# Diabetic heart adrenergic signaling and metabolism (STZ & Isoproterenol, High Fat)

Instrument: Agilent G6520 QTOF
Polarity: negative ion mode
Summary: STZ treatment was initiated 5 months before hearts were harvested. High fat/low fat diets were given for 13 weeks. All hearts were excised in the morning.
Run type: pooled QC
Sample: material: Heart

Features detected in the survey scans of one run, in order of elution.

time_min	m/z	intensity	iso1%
8.53	108.008	9.4e2	-
8.53	929.545	8.7e2	-
8.55	891.537	2.1e3	-
8.55	912.028	1.6e3	-
8.57	892.556	1.4e3	43
8.57	1065.045	8.5e2	-
8.58	900.538	1.7e3	-
8.58	192.055	1.2e3	-
8.58	808.500	8.5e2	-
8.60	341.075	2.2e3	-
8.62	253.009	8.9e2	-
8.62	1064.583	8.8e2	-
8.62	135.038	8.5e2	-
8.63	901.541	1.1e3	-
8.63	835.515	8.7e2	-
8.65	210.036	2.3e3	-
8.65	790.488	1.7e3	70
8.65	1159.971	9.3e2	-
8.67	231.117	1.5e3	-
8.67	397.010	8.6e2	-
8.70	1023.993	4.6e3	-
8.70	1025.028	1.3e3	-
8.72	120.035	9.5e2	-
8.72	755.052	8.9e2	-
8.75	1063.590	3.3e3	38
8.75	503.033	3.1e3	-
8.76	1198.096	2.9e3	-
8.76	628.045	1.8e3	-
8.76	1073.083	1.1e3	-
8.78	252.013	1.4e3	-
8.78	514.269	1.3e3	-
8.80	1197.595	4.6e3	-
8.80	376.023	3.4e3	-
8.80	1136.588	2.3e3	-
8.80	1046.997	1.5e3	-
8.80	1064.089	1.5e3	83
8.80	999.897	1.3e3	-
8.80	876.327	1.1e3	-
8.80	880.067	9.5e2	-
8.80	158.075	8.6e2	-
8.81	1062.093	3.7e3	168
8.81	627.048	2.7e3	-
8.81	1073.581	2.0e3	-
8.81	172.092	1.9e3	-
8.81	1001.893	1.3e3	-
8.81	1127.595	1.1e3	167
8.81	158.077	1.0e3	-
8.81	253.008	8.8e2	-
8.83	1189.602	2.1e3	37
8.83	1072.582	1.7e3	-
8.85	1124.597	4.7e3	-
8.85	228.152	3.1e3	-
8.86	502.037	4.5e3	-
8.86	1127.094	3.7e3	51
8.86	375.028	2.5e3	-
8.86	1135.589	2.3e3	-
8.86	754.058	1.2e3	51
8.86	1074.083	1.1e3	107
8.88	1189.101	2.9e3	47
8.88	892.562	1.2e3	-
8.90	1135.089	3.3e3	-
8.91	1136.087	4.1e3	-
8.91	1022.068	3.5e3	-
8.91	1126.595	2.6e3	-
8.91	1137.584	1.1e3	-
8.93	879.067	1.5e3	-
8.93	1025.058	1.3e3	-
8.95	1199.094	3.2e3	-
8.95	1147.079	3.1e3	-
8.96	1148.075	4.5e3	-
8.96	899.052	2.6e3	75
8.96	1137.087	1.9e3	-
8.98	808.491	1.2e3	62
9.01	121.025	4.6e3	-
9.03	775.037	2.1e3	-
9.03	554.127	9.3e2	-
9.05	397.010	1.2e3	-
9.05	1146.577	9.4e2	93
9.06	648.027	3.7e3	-
9.06	1149.077	1.3e3	79
9.06	820.498	9.1e2	-
9.08	136.887	9.0e2	-
9.10	647.032	3.0e3	-
9.10	363.064	1.1e3	-
9.11	1168.058	4.2e3	38
9.11	957.575	2.8e3	68
9.11	237.082	2.1e3	-
9.11	461.196	1.1e3	-
9.13	398.004	1.6e3	-
9.15	173.112	2.8e3	-
9.15	808.995	1.5e3	49
9.15	265.039	1.4e3	-
9.15	145.982	1.3e3	-
9.15	74.022	9.4e2	-
9.15	866.564	9.3e2	75
9.16	1190.041	2.8e3	34
9.18	163.993	3.9e3	-
9.18	1087.008	3.7e3	30
9.18	558.972	2.1e3	-
9.18	292.977	1.9e3	-
9.18	830.974	1.2e3	-
9.18	179.044	8.3e2	-
9.18	852.962	8.2e2	-
9.20	689.993	4.2e3	24
9.20	961.999	3.9e3	25
9.20	173.111	2.4e3	-
9.20	313.003	1.3e3	-
9.20	433.961	1.3e3	-
9.20	457.979	9.6e2	-
9.21	176.033	4.1e3	-
9.21	206.004	2.7e3	-
9.21	1108.990	2.3e3	27
9.21	580.953	1.9e3	37
9.21	310.987	1.7e3	-
9.21	771.495	1.1e3	-
9.21	727.948	1.0e3	-
9.21	241.967	9.0e2	-
9.21	820.510	8.6e2	-
9.23	983.975	4.3e3	24
9.23	1130.973	1.6e3	-
9.23	376.957	1.2e3	-
9.23	117.053	1.2e3	-
9.23	777.534	1.1e3	-
9.23	1112.959	1.0e3	-
9.25	733.028	3.3e3	25
9.25	1005.963	2.8e3	26
9.25	214.137	2.0e3	-
9.25	327.223	1.3e3	-
9.25	1152.955	1.3e3	-
9.25	276.052	8.4e2	-
9.26	572.465	2.9e3	-
9.26	769.934	2.3e3	-
9.26	461.024	2.3e3	-
9.26	1179.516	1.7e3	57
9.26	771.928	1.4e3	-
9.26	188.085	9.3e2	-
9.26	153.993	9.0e2	-
9.26	1132.966	8.4e2	-
9.28	294.047	4.5e3	-
9.28	622.939	3.6e3	19
9.28	790.985	2.0e3	-
9.28	916.927	1.5e3	-
9.28	880.018	1.3e3	-
9.28	286.092	1.2e3	-
9.28	901.073	1.0e3	-
9.28	67.028	9.7e2	-
9.28	476.064	9.6e2	-
9.30	643.993	3.6e3	19
9.30	699.456	3.4e3	53
9.30	754.078	2.1e3	-
9.30	468.071	2.0e3	-
9.30	533.904	1.3e3	-
9.30	907.536	1.3e3	-
9.30	285.092	1.1e3	-
9.30	535.898	1.0e3	-
9.30	802.543	9.4e2	-
9.30	682.893	9.3e2	-
9.30	680.899	9.0e2	-
9.30	229.964	8.9e2	-
9.30	762.051	8.8e2	-
9.31	812.036	1.8e3	31
9.31	937.980	1.8e3	55
9.31	158.076	1.3e3	-
9.31	922.132	1.0e3	-
9.31	615.059	9.4e2	-
9.31	850.940	8.7e2	-
9.31	1016.987	8.3e2	-
9.31	1121.991	8.3e2	-
9.33	321.075	3.7e3	-
9.33	175.079	2.0e3	-
9.33	354.018	1.7e3	-
9.33	386.910	1.6e3	-
9.33	629.069	1.3e3	-
9.33	263.020	1.1e3	-
9.33	197.023	1.0e3	-
9.33	703.947	9.9e2	-
9.33	360.230	9.4e2	-
9.33	120.033	8.8e2	-
9.35	665.046	3.7e3	24
9.35	775.137	2.2e3	-
9.35	554.957	2.0e3	-
9.35	129.038	2.0e3	-
9.35	556.956	1.5e3	-
9.35	573.469	1.3e3	-
9.35	701.949	1.2e3	-
9.36	409.961	2.4e3	-
9.36	833.094	1.8e3	-
9.36	770.492	1.7e3	-
9.36	489.122	1.3e3	-
9.36	574.466	1.2e3	-
9.36	835.094	1.1e3	-
9.36	455.012	9.4e2	-
9.36	469.081	9.2e2	-
9.38	629.145	1.7e3	-
9.38	600.479	1.7e3	47
9.38	132.080	1.6e3	-
9.38	542.032	8.6e2	-
9.38	1001.139	8.6e2	-
9.39	482.079	4.3e3	-
9.39	650.126	2.0e3	-
9.39	723.004	1.8e3	-
9.39	688.098	1.7e3	-
9.39	796.189	1.6e3	-
9.39	379.032	1.2e3	-
9.39	891.050	1.0e3	-
9.39	893.049	1.0e3	-
9.39	869.999	9.6e2	-
9.39	227.192	9.1e2	-
9.41	598.480	4.0e3	-
9.41	407.963	3.2e3	-
9.41	547.089	1.7e3	-
9.41	854.146	1.5e3	-
9.41	510.177	1.2e3	-
9.41	465.920	9.5e2	-
9.41	568.134	9.5e2	-
9.43	649.204	3.5e3	32
9.43	397.059	1.7e3	-
9.43	329.077	1.6e3	-
9.43	725.002	1.4e3	-
9.43	309.058	1.0e3	-
9.43	702.458	8.3e2	-
9.44	169.016	1.8e3	-
9.44	504.061	1.6e3	-
9.44	400.085	1.6e3	-
9.44	364.111	1.4e3	-
9.44	767.108	1.3e3	-
9.44	709.147	1.2e3	-
9.44	486.971	1.1e3	-
9.44	687.094	1.0e3	-
9.44	144.061	9.7e2	-
9.44	802.013	9.3e2	-
9.46	686.101	3.7e3	-
9.46	576.011	3.4e3	22
9.46	482.147	3.1e3	-
9.46	744.059	2.1e3	-
9.46	232.039	1.9e3	-
9.46	671.180	1.7e3	-
9.46	358.069	1.4e3	-
9.46	708.083	1.3e3	-
9.46	650.192	1.2e3	-
9.46	483.082	1.1e3	-
9.46	655.023	1.1e3	-
9.46	912.103	1.1e3	-
9.46	804.016	1.0e3	-
9.46	817.245	9.6e2	-
9.46	373.987	8.8e2	-
9.46	914.103	8.7e2	-
9.48	597.066	2.9e3	-
9.48	525.113	2.5e3	-
9.48	599.061	2.2e3	-
9.48	599.483	1.8e3	-
9.48	746.056	1.7e3	-
9.48	765.114	1.6e3	-
9.48	183.009	1.4e3	-
9.48	248.965	1.2e3	-
9.48	563.086	1.2e3	-
9.48	657.559	9.5e2	-
9.48	237.084	8.6e2	-
9.48	672.169	8.5e2	-
9.49	1053.572	3.3e3	70
9.49	707.155	2.7e3	-
9.49	196.062	1.7e3	-
9.49	282.242	1.6e3	-
9.49	978.630	1.6e3	67
9.49	633.965	1.1e3	-
9.49	635.965	1.0e3	-
9.49	875.202	8.7e2	-
9.49	303.221	8.7e2	-
9.51	561.089	3.4e3	-
9.51	431.013	3.0e3	-
9.51	260.970	2.0e3	-
9.51	583.070	1.4e3	-
9.51	657.021	1.2e3	-
9.51	619.044	1.1e3	-
9.51	729.134	1.1e3	-
9.51	544.049	9.0e2	-
9.53	397.057	3.1e3	-
9.53	540.035	2.0e3	-
9.53	488.972	1.3e3	-
9.53	1159.964	1.0e3	-
9.53	621.048	9.3e2	-
9.53	693.159	8.5e2	-
9.54	429.017	4.6e3	-
9.54	354.022	1.5e3	-
9.54	172.055	1.2e3	-
9.54	467.919	9.5e2	-
9.56	150.012	2.0e3	-
9.56	463.028	1.7e3	-
9.56	486.976	1.3e3	-
9.56	597.991	9.4e2	-
9.56	149.027	9.4e2	-
9.58	415.023	3.4e3	-
9.58	570.262	2.2e3	-
9.58	450.999	1.8e3	-
9.58	452.997	1.3e3	-
9.58	472.981	1.2e3	-
9.58	315.034	9.4e2	-
9.59	570.266	2.1e3	36
9.59	455.016	1.6e3	-
9.59	562.017	1.1e3	-
9.59	1111.529	1.0e3	-
9.59	306.988	1.0e3	-
9.59	474.975	8.4e2	-
9.61	289.038	1.5e3	-
9.61	332.952	1.4e3	-
9.61	417.020	1.2e3	-
9.61	284.950	1.1e3	-
9.61	431.944	9.8e2	-
9.61	763.491	9.4e2	-
9.61	991.931	8.6e2	-
9.63	282.952	1.7e3	-
9.63	520.989	1.6e3	-
9.63	469.931	1.0e3	-
9.64	312.990	3.5e3	-
9.64	103.036	3.3e3	-
9.64	590.234	3.2e3	34
9.64	371.988	2.3e3	-
9.64	294.050	1.5e3	-
9.64	266.983	1.4e3	-
9.64	411.978	1.2e3	-
9.64	285.090	9.6e2	-
9.64	390.911	9.5e2	-
9.64	465.107	8.6e2	-
9.66	539.123	2.8e3	-
9.66	378.961	2.1e3	-
9.66	322.943	1.3e3	-
9.66	411.973	1.3e3	-
9.66	429.942	1.2e3	-
9.66	324.941	9.0e2	-
9.66	871.544	8.5e2	-
9.68	330.958	4.2e3	-
9.68	264.986	3.4e3	-
9.68	477.949	1.3e3	-
9.68	428.903	1.1e3	-
9.68	519.090	1.0e3	-
9.68	648.191	9.3e2	-
9.69	370.947	2.5e3	-
9.69	388.912	1.8e3	-
9.69	656.558	1.5e3	-
9.69	332.956	1.4e3	-
9.69	204.057	1.4e3	-
9.69	289.042	1.0e3	-
9.69	541.123	9.5e2	-
9.69	535.907	9.1e2	-
9.69	99.002	8.7e2	-
9.71	287.920	2.7e3	-
9.71	418.955	1.0e3	-
9.71	303.222	9.3e2	-
9.71	459.981	8.6e2	-
9.71	517.941	8.6e2	-
9.73	418.952	1.1e3	-
9.73	969.518	9.6e2	-
9.73	864.543	9.2e2	-
9.73	494.877	9.1e2	-
9.74	116.963	3.6e3	-
9.76	269.955	1.9e3	-
9.76	546.267	1.7e3	-
9.76	393.883	1.6e3	-
9.76	908.511	1.6e3	-
9.76	436.916	1.5e3	-
9.76	329.910	1.1e3	-
9.76	929.496	1.0e3	59
9.76	145.984	8.8e2	-
9.78	138.050	1.7e3	-
9.78	229.963	1.2e3	-
9.78	272.078	1.1e3	-
9.78	637.193	9.8e2	-
9.78	395.882	8.8e2	-
9.78	534.863	8.6e2	-
9.78	174.915	8.3e2	-
9.79	286.881	3.1e3	-
9.79	246.970	2.5e3	-
9.79	327.912	1.9e3	-
9.79	198.956	1.8e3	-
9.79	436.919	1.5e3	-
9.79	159.095	1.3e3	-
9.79	621.283	1.2e3	34
9.79	406.145	8.7e2	-
9.79	280.970	8.2e2	-
9.81	400.857	2.1e3	-
9.81	392.843	1.3e3	-
9.81	375.917	1.1e3	-
9.81	268.917	9.9e2	-
9.81	98.948	9.6e2	-
9.83	524.284	4.6e3	32
9.83	334.885	1.8e3	-
9.83	347.880	1.3e3	-
9.83	476.913	1.0e3	-
9.83	271.966	8.5e2	-
9.84	967.525	4.0e3	-
9.84	180.920	3.7e3	-
9.84	162.954	2.5e3	-
9.84	156.949	1.6e3	-
9.84	1025.489	8.6e2	-
9.84	337.933	8.2e2	-
9.86	294.894	3.6e3	-
9.86	907.507	2.6e3	-
9.86	329.916	1.4e3	-
9.86	182.917	1.3e3	-
9.86	458.813	1.1e3	-
